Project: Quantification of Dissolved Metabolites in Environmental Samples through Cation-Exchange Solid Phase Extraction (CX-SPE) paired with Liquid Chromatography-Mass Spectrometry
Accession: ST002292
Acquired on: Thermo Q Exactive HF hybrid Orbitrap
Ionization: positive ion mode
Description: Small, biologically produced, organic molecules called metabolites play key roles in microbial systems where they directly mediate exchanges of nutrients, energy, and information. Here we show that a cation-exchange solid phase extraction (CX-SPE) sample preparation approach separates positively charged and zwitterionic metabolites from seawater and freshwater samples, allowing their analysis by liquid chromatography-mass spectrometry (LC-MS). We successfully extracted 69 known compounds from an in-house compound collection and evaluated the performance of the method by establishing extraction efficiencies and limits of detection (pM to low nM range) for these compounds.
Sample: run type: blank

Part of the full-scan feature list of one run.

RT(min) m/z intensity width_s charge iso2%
9.71 178.098 1.5e5 4 - -
9.71 96.045 1.4e5 7 - -
9.71 141.113 1.4e5 4 - -
9.71 168.077 1.4e5 5 - -
9.71 229.119 1.4e5 4 - -
9.71 164.118 1.4e5 5 - -
9.71 144.077 1.3e5 7 - -
9.71 69.045 1.2e5 17 - -
9.71 153.102 1.2e5 6 - -
9.71 233.114 1.2e5 4 - -
9.71 142.061 1.2e5 5 - -
9.71 162.103 1.1e5 5 - -
9.71 159.113 1.1e5 4 - -
9.71 177.077 1.1e5 5 - -
9.71 123.055 1.1e5 4 - -
9.71 135.067 1.1e5 4 - -
9.71 243.135 1.1e5 5 - -
9.90 89.035 1.1e5 10 - -
9.95 60.058 4.2e5 8 - -
9.98 120.066 1.2e5 18 - -
10.07 130.047 7.2e5 12 - -
10.17 405.199 1.4e5 346 - -
10.23 91.030 2.2e5 60 - -
10.28 130.123 2.4e5 196 - -
10.28 75.056 2.3e5 32 - -
10.44 110.072 2.2e5 126 - -
10.53 60.058 4.7e5 10 - -
10.53 212.033 1.2e5 356 - -
10.66 100.076 2.2e5 81 1 -
10.66 88.076 1.9e5 396 - -
10.79 90.055 1.6e5 14 - -
10.83 100.076 2.1e5 15 - -
10.95 81.045 1.4e5 359 - -
11.12 91.030 2.0e5 16 - -
11.14 106.050 1.2e5 5 - -
11.20 60.058 4.6e5 6 - -
11.27 353.056 1.4e6 22 1 -
11.27 375.037 2.3e5 22 1 -
11.28 62.061 3.6e5 539 - -
11.38 60.058 4.4e5 11 - -
11.71 100.076 1.7e5 12 - -
11.74 60.058 4.7e5 13 - -
12.03 176.103 1.4e5 18 - -
12.05 278.903 1.2e5 107 - -
12.32 60.058 5.0e5 39 - -
12.57 87.092 3.1e5 10 - -
12.66 377.146 1.2e6 11 - -
12.66 372.190 9.0e5 11 - -
12.66 376.142 1.8e5 11 - -
12.66 399.128 1.3e5 13 - -
12.66 371.187 1.2e5 11 - -
12.68 189.005 2.3e5 14 - -
12.68 167.023 1.6e5 12 - -
12.70 173.031 2.1e5 13 - -
12.78 60.058 4.9e5 17 - -
12.88 60.058 4.8e5 23 - -
13.16 87.092 1.8e5 9 - -
13.29 60.058 4.9e5 5 - -
13.30 100.076 1.8e5 110 - -
13.39 60.058 4.6e5 20 - -
13.43 179.035 1.5e5 296 - -
13.56 168.946 1.7e5 112 - -
13.61 144.927 2.2e5 115 - -
13.61 274.910 1.3e5 98 - -
13.84 60.058 4.9e5 54 - -
13.89 100.076 1.8e5 22 - -
13.91 128.954 2.2e6 114 - -
13.91 234.918 2.4e5 106 - -
14.04 87.092 1.9e5 9 - -
14.22 268.947 1.3e5 13 - -
14.25 246.965 2.6e5 13 1 4
14.25 319.107 2.2e5 12 1 5
14.25 100.076 2.0e5 55 - -
14.25 287.991 1.1e5 13 1 -
14.37 102.092 1.8e5 41 - -
14.55 156.948 1.3e5 14 - -
14.60 60.058 4.7e5 5 - -
14.68 60.058 5.0e5 5 - -
14.76 60.058 5.4e5 5 - -
14.79 262.888 7.6e5 24 - -
14.79 382.837 3.0e5 19 - -
14.79 114.092 1.6e5 169 - -
14.79 502.786 1.3e5 17 - -
14.81 142.939 8.0e5 35 - -
14.81 60.058 5.3e5 6 - -
14.81 220.916 1.2e5 28 - -
14.81 257.932 1.2e5 15 - -
14.82 215.081 8.0e5 9 - -
14.82 137.983 1.7e5 14 - -
14.82 183.965 1.1e5 27 - -
14.87 270.148 1.8e6 20 1 7
14.87 354.026 1.5e5 47 - -
14.90 87.092 1.7e5 13 - -
14.95 60.058 5.5e5 10 - -
15.00 284.870 2.3e5 37 - -
15.00 102.092 1.8e5 84 - -
15.05 164.921 9.1e5 81 - -
15.05 204.913 2.3e5 85 - -
15.05 306.852 1.4e5 27 - -
15.19 60.058 5.0e5 16 - -
15.34 60.058 4.7e5 7 - -
15.44 60.058 4.8e5 16 - -
15.72 60.058 4.8e5 6 - -
15.72 87.092 1.6e5 4 - -
15.88 114.092 1.4e5 74 - -
15.90 117.114 1.7e5 13 - -
16.08 60.058 5.2e5 9 - -
16.08 87.092 2.6e5 9 - -
16.24 60.058 5.1e5 11 - -
16.62 117.114 2.1e5 43 - -
16.65 60.058 5.6e5 25 - -
16.78 60.058 5.6e5 12 - -
17.11 117.114 2.2e5 41 - -
17.14 60.058 6.0e5 38 - -
17.24 87.092 1.4e5 7 - -
17.37 112.087 1.6e5 44 - -
17.45 87.092 1.5e5 4 - -
17.55 117.114 2.1e5 20 - -
17.67 60.058 5.7e5 28 - -
17.70 102.092 1.7e5 108 - -
18.11 117.114 1.9e5 9 - -
18.16 87.092 1.2e5 12 - -
18.26 112.087 1.5e5 87 - -
18.34 60.064 1.9e6 857 - -
18.34 60.058 5.9e5 59 - -
18.37 117.114 2.2e5 176 - -
18.85 102.092 1.7e5 83 - -
19.14 60.058 5.6e5 19 - -
19.37 60.058 5.8e5 67 - -
19.63 62.982 3.5e5 391 - -
20.78 60.058 5.9e5 24 - -
20.83 128.954 2.7e6 371 - -
20.83 168.946 2.4e5 299 - -
20.86 60.058 5.8e5 28 - -
20.93 179.035 1.9e5 234 - -
20.97 95.050 1.3e5 249 - -
20.99 234.918 3.5e5 232 - -
21.15 143.040 1.4e5 224 - -
21.17 144.927 2.1e5 384 - -
21.30 97.992 2.7e5 327 - -
21.30 117.114 1.8e5 21 1 -
21.32 274.910 1.8e5 199 - -
21.41 162.009 2.0e5 744 - -
21.41 202.922 1.1e5 178 - -
21.43 139.018 2.9e5 409 - -
21.45 60.058 5.6e5 15 - -
21.53 87.092 7.1e6 4 - -
21.53 85.077 5.3e6 4 - -
21.53 111.092 4.5e6 4 - -
21.53 101.071 3.7e6 4 - -
21.53 112.087 3.6e6 3 - -
21.53 103.087 3.0e6 3 - -
21.53 126.103 2.2e6 4 - -
21.53 97.076 1.4e6 4 - -
21.53 109.076 8.5e5 4 - -
21.53 113.108 7.1e5 4 - -
21.53 100.087 6.4e5 4 - -
21.53 70.066 6.4e5 5 - -
21.53 117.102 6.3e5 4 - -
21.53 142.097 5.6e5 4 - -
21.53 99.092 5.1e5 4 - -
21.53 127.087 5.0e5 4 - -
21.53 117.066 4.6e5 4 - -
21.53 139.098 4.5e5 4 - -
21.53 115.087 4.5e5 4 - -
21.53 89.071 4.1e5 4 - -
21.53 116.082 3.9e5 5 - -
21.53 128.082 3.9e5 4 - -
21.53 84.045 3.8e5 3 - -
21.53 138.103 3.7e5 4 - -
21.53 150.103 3.6e5 4 - -
21.53 151.098 3.6e5 5 - -
21.53 165.113 3.2e5 4 - -
21.53 154.097 3.2e5 4 - -
21.53 136.087 2.8e5 4 - -
21.53 129.102 2.7e5 4 - -
21.53 96.081 2.4e5 5 - -
21.53 125.107 2.2e5 4 - -
21.53 94.066 2.1e5 4 - -
21.53 144.077 1.6e5 4 - -
21.53 123.092 1.4e5 4 - -
21.53 131.082 1.3e5 4 - -
